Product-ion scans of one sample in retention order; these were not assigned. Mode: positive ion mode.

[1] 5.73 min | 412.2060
72.0785:145
84.0812:146
100.0752:149
100.1157:118
114.0884:391
114.0960:873
115.1028:118
118.0647:120
128.0734:218
129.1014:122
129.1082:123
133.0999:185
146.0607:1000
148.1203:168
148.1263:167
151.1137:120
155.1309:250
171.1210:118
182.1502:171
182.1653:120
196.1696:250
197.1915:142
209.1649:162
210.1504:358
212.1725:201
213.1935:156
220.1839:122
228.1662:168
261.1738:140
266.2145:159
274.1541:120
281.2079:130
290.1500:425
322.2554:118
326.2775:151
340.2586:139

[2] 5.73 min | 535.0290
114.0926:1000
155.1358:118
166.1328:127
196.1709:289
210.1496:570
212.1720:171
213.1914:118
228.1576:294
228.1700:177
268.2148:351
276.7294:201
322.2519:388
323.2331:342
324.7511:181
325.2516:183
329.9180:124
332.2625:225
333.2752:233
341.2488:253
378.7970:155
381.3012:245
381.7951:132
389.8236:137
405.3128:127
406.3303:135
409.6531:168
435.3376:163
439.3654:173
444.3363:177
446.3547:191
446.8622:158
453.3573:120
485.3814:194
495.3386:132
503.3995:143
521.4030:117

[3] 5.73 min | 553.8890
114.0910:1000
114.0974:421
196.1681:109
198.1520:124
209.1631:158
210.1497:267
227.1760:179
228.1606:454
268.2158:514
268.7173:198
297.2546:118
323.2350:123
324.7554:434
325.2606:145
333.2687:186
333.7681:128
341.2431:696
342.2460:121
355.2215:160
358.2682:151
368.2943:125
381.3009:396
381.8006:150
390.3183:159
397.2953:160
424.3195:146
424.8332:176
425.3278:113
435.3329:131
454.3252:145
454.3409:145
481.3721:412
481.3898:214
481.8734:275
544.9083:219
545.4059:188

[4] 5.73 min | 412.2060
72.0777:68
84.0849:62
96.0839:108
100.1147:175
100.1233:88
112.0758:89
112.1173:142
114.0927:1000
115.0967:95
118.0908:84
121.0775:62
140.0760:66
146.0625:274
148.1321:77
166.1204:105
166.1301:82
196.1717:183
205.1610:64
209.1652:129
210.1494:124
213.1926:141
220.1889:152
227.1756:113
239.2142:82
240.1937:70
246.2016:95
254.0969:67
260.1810:60
260.2249:61
268.2183:68
279.2123:68
291.1441:92
321.2285:79
322.2510:94
326.2834:98
352.1251:88

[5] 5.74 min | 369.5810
79.0519:29
96.0810:40
98.0982:124
100.1144:141
113.1141:37
114.0927:1000
115.0921:44
115.0982:77
116.1084:122
148.1222:159
155.1300:57
164.1455:55
182.1581:37
195.1426:77
196.1703:83
196.1781:63
209.1681:52
210.1548:107
213.1956:90
213.2056:79
220.1821:44
226.1940:33
227.1759:39
238.2148:34
239.1839:30
261.2113:35
268.2130:46
268.7134:36
279.2124:31
289.1795:42
322.2438:61
322.2580:55
323.2430:47
326.2778:89
327.2829:37
352.2524:37

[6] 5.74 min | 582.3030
114.0927:1000

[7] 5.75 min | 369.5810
84.0845:31
93.0690:31
96.0818:61
97.0644:29
98.0939:55
98.1003:89
100.1122:126
114.0914:1000
114.0990:297
115.1022:59
116.1070:159
121.1023:60
126.0914:46
148.1215:136
149.1362:38
155.1287:106
164.1512:38
166.1280:34
172.1525:31
195.1410:82
196.1659:75
196.1774:39
209.1612:37
209.1701:54
210.1504:72
213.1989:230
226.1943:33
227.1782:34
239.1690:30
266.2079:30
268.2158:42
308.2747:34
322.2488:52
326.2798:75
327.2871:54
343.3105:32

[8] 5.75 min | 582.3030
582.3218:1000

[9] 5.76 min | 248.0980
77.0353:18
77.0414:38
79.0550:66
105.0348:125
121.0294:101
122.0347:18
123.0445:109
148.0416:14
149.0235:1000
150.0269:43
166.0503:336
167.0586:21

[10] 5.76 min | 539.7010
114.0915:1000
114.0985:193
196.1690:117
209.1621:118
210.1500:193
220.1816:111
228.1607:617
245.1856:123
268.2106:334
268.2237:417
268.7117:128
275.2096:155
292.2221:119
322.2484:186
324.7516:247
324.7654:196
325.2569:145
326.2842:148
333.2703:189
340.2624:176
341.2357:130
341.2454:243
377.9585:102
381.2983:249
381.7987:156
388.7964:110
389.8118:227
397.3008:103
405.3163:165
405.6698:116
435.3304:136
439.3678:204
443.0053:140
445.3310:114
502.9095:176
503.3945:193

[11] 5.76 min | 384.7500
69.0749:16
96.0816:38
97.0719:15
100.1102:82
107.0817:15
114.0918:1000
115.0909:29
115.1002:34
133.1037:13
138.1277:20
148.1175:21
154.1169:13
154.1271:24
155.1295:43
166.1254:44
172.1324:13
196.1703:160
197.1727:16
209.1610:15
209.1725:13
210.1486:60
211.1656:23
213.1985:47
227.1739:25
228.1627:118
239.1741:15
245.1881:16
265.2320:18
266.2122:46
279.2065:27
283.2450:13
288.2124:14
309.2578:48
325.1988:19
341.2574:21
378.3094:27

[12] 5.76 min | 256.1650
55.0535:52
67.0584:44
69.0711:61
83.0852:304
83.0914:99
84.0978:37
91.0535:48
93.0674:77
93.0724:152
95.0849:133
97.0663:41
98.0976:29
100.1116:156
100.1226:27
110.0922:204
110.0985:739
111.0832:289
111.0966:51
112.0845:32
121.0600:26
128.1017:50
128.1101:154
129.1090:26
138.0924:1000
139.0711:64
139.0769:149
139.0889:27
139.0976:70
141.0699:29
145.0853:30
156.1002:28
168.0790:39
200.1454:47
203.0319:26
210.1833:64
210.1960:26

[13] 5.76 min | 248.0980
79.0552:71
91.0520:11
105.0342:104
121.0297:138
122.0306:14
123.0446:105
123.0520:47
148.0371:10
148.0439:21
149.0237:1000
150.0273:49
150.0360:12
166.0509:365
166.1207:11
167.0535:18
202.1273:12
233.1275:12

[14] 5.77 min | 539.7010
114.0922:1000
196.1714:223
209.1665:146
210.1504:279
212.1735:93
220.1842:158
228.1601:378
245.1848:76
268.2152:420
268.7167:112
275.2090:95
276.7328:88
309.2536:77
322.2527:194
323.2360:129
324.7537:194
325.2561:132
329.9256:146
333.2715:158
340.2601:75
341.2447:371
358.2787:82
367.9512:104
381.2956:119
388.2863:82
389.8156:248
405.3161:88
438.3329:74
439.3766:93
443.0067:146
443.3370:96
443.6775:83
446.3524:158
454.3368:116
491.6989:133
501.3824:94

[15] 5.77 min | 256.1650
69.0674:42
69.0735:27
81.0689:26
83.0821:71
83.0868:235
91.0511:31
93.0718:143
95.0881:66
95.0941:23
98.0948:27
100.1105:131
100.1154:41
110.0971:710
111.0787:138
111.0873:192
111.1001:34
121.0649:48
128.1079:146
138.0929:1000
139.0770:161
139.0966:54
158.0975:29
174.1278:26
188.1462:30
203.0322:22
210.1902:38
211.1936:35
227.1702:34
229.0481:30
240.1762:24
256.1689:27

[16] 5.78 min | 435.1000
114.0929:21
149.0245:205
150.0270:12
171.0066:115
185.0593:14
207.0665:281
208.0655:15
229.0479:1000
230.0513:60

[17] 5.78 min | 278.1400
83.0826:18
98.1032:14
105.0719:15
128.0663:15
133.1002:21
134.0686:17
134.0986:83
136.1124:134
137.0676:23
146.1036:82
147.0675:14
148.1109:14
151.1219:13
158.1283:13
161.0851:12
161.1077:101
161.1205:21
162.0935:543
164.1062:12
164.1198:18
172.1111:15
173.0566:59
179.1175:15
180.1068:16
191.1367:14
191.1434:37
197.0759:13
197.1232:17
201.0472:1000
226.1617:25
243.1854:233
243.1973:50
244.1689:27
261.1952:323
261.2056:123
262.2067:20

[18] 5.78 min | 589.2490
79.0537:20
81.0701:30
98.0586:17
98.0658:17
107.0859:33
114.0872:19
118.0629:20
120.0810:18
131.0832:15
136.0760:17
146.0608:422
147.0636:41
149.0971:106
150.1023:13
161.1003:30
175.0863:30
178.1232:844
179.1290:42
182.0819:20
193.1027:22
203.0814:435
204.0873:36
206.1180:1000
207.1206:75
207.1310:36
236.1084:28
239.1005:36
265.0868:18
282.1142:73
293.1307:39
327.1382:56
327.1480:19
339.1375:27
367.1335:15
384.1576:32
458.8225:18

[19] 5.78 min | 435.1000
114.0920:35
149.0235:171
171.0062:116
185.0640:11
207.0647:291
208.0765:15
229.0482:1000
230.0506:79

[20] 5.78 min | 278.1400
98.0885:11
100.1153:11
117.0746:19
121.0716:25
134.0954:58
134.1015:30
136.1113:68
137.0642:15
146.1004:70
147.1018:23
148.1139:12
154.0821:17
161.1099:84
161.1210:44
162.0920:419
164.1059:12
171.0408:18
173.0411:14
173.0562:10
179.1145:12
183.0379:21
189.0748:20
197.1227:12
201.0471:1000
216.1803:15
222.1227:16
226.1601:10
231.0711:10
233.1984:13
236.1743:11
243.1839:100
243.1983:28
244.1787:18
261.1981:196

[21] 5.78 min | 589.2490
81.0728:24
98.0613:35
107.0874:30
118.0619:16
118.0696:46
119.0866:16
120.0803:24
133.0964:23
146.0598:330
146.0666:130
147.0627:31
147.0728:18
149.0972:62
177.1172:15
178.1229:846
179.1274:71
182.0817:32
193.0955:14
203.0820:431
204.0853:39
206.1179:1000
207.1225:76
236.1085:15
239.1017:23
265.0854:22
282.1086:67
282.1245:35
293.1296:54
321.1275:18
327.1341:54
339.1329:21
351.1691:19
366.1476:15
381.3002:14
384.1650:19
517.3835:15

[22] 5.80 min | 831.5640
831.0638:340
831.3800:10
831.4090:6
831.4479:8
831.5640:1000

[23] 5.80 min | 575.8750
114.0925:975
210.1488:718
228.1603:1000
228.1729:681
322.2678:934
323.2505:614
341.2395:751
366.2973:588
424.3205:634
425.3272:603
511.8633:839
558.4009:607
566.4336:621

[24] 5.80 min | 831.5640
831.0624:337
831.3806:7
831.5644:1000

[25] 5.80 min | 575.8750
114.0922:1000
210.1481:503
228.1625:987
295.7632:393
311.1306:371
340.2707:444
341.2465:486
397.3127:572
403.8026:482
415.2288:439
452.3223:435
506.3986:375

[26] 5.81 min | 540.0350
114.0919:1000
155.1291:93
196.1643:89
196.1744:252
209.1692:172
210.1476:437
210.1585:179
211.1539:111
212.1776:80
228.1618:454
268.2149:320
268.7154:133
275.2047:140
322.2570:127
323.2318:85
324.7513:174
324.7695:110
325.2603:163
326.2864:143
331.7528:91
333.2671:131
340.2596:84
341.2471:431
342.2494:84
381.2996:167
388.2928:132
389.8109:121
390.3145:94
435.3362:95
436.3277:137
439.3602:136
446.3552:175
446.8568:144
454.3456:83
502.8994:124
503.4020:170

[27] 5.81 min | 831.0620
830.5685:15
830.6094:9
831.0647:1000
831.3013:7
831.3281:5
831.4006:14
831.4343:7

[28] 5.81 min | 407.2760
69.0703:28
79.0547:28
96.0790:50
100.1131:93
111.0424:52
114.0912:1000
121.1090:39
131.1238:32
138.1267:51
148.1217:89
155.1272:44
155.1377:100
182.1601:31
196.1731:139
209.1660:98
210.1486:54
212.1746:71
213.1975:154
214.2002:31
220.1846:90
227.1840:123
228.1569:72
228.1715:32
230.2234:52
268.2145:118
268.7177:44
269.2102:30
276.7297:63
277.2289:38
279.2095:68
323.2316:37
323.2463:44
326.2776:58
326.2903:57
340.2610:40
341.2494:33

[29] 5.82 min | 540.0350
114.0892:1000
114.0957:746
196.1693:354
209.1660:168
210.1487:917
213.1933:204
220.1864:163
227.1751:138
228.1603:831
229.1653:164
245.1884:190
268.2173:586
268.7159:183
276.7213:127
322.2560:168
323.2390:238
324.7561:499
325.2592:145
331.7534:148
333.2679:203
333.7726:209
340.2622:182
341.2473:743
342.2483:161
358.2672:127
381.2966:173
389.8133:210
390.3123:127
405.3124:129
435.3386:131
439.3741:153
444.3410:136
446.3543:230
453.3463:126
454.3372:144
502.8945:191

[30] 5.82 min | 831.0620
830.5467:20
830.9819:6
831.0637:1000
831.1437:10
831.2214:6
831.3501:8
831.3923:19
831.4725:10

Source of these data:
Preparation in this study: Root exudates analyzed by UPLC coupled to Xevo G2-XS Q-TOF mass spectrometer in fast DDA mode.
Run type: pooled QC
Data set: CoverCrop RootExudates LCMS/MS DDA
MassIVE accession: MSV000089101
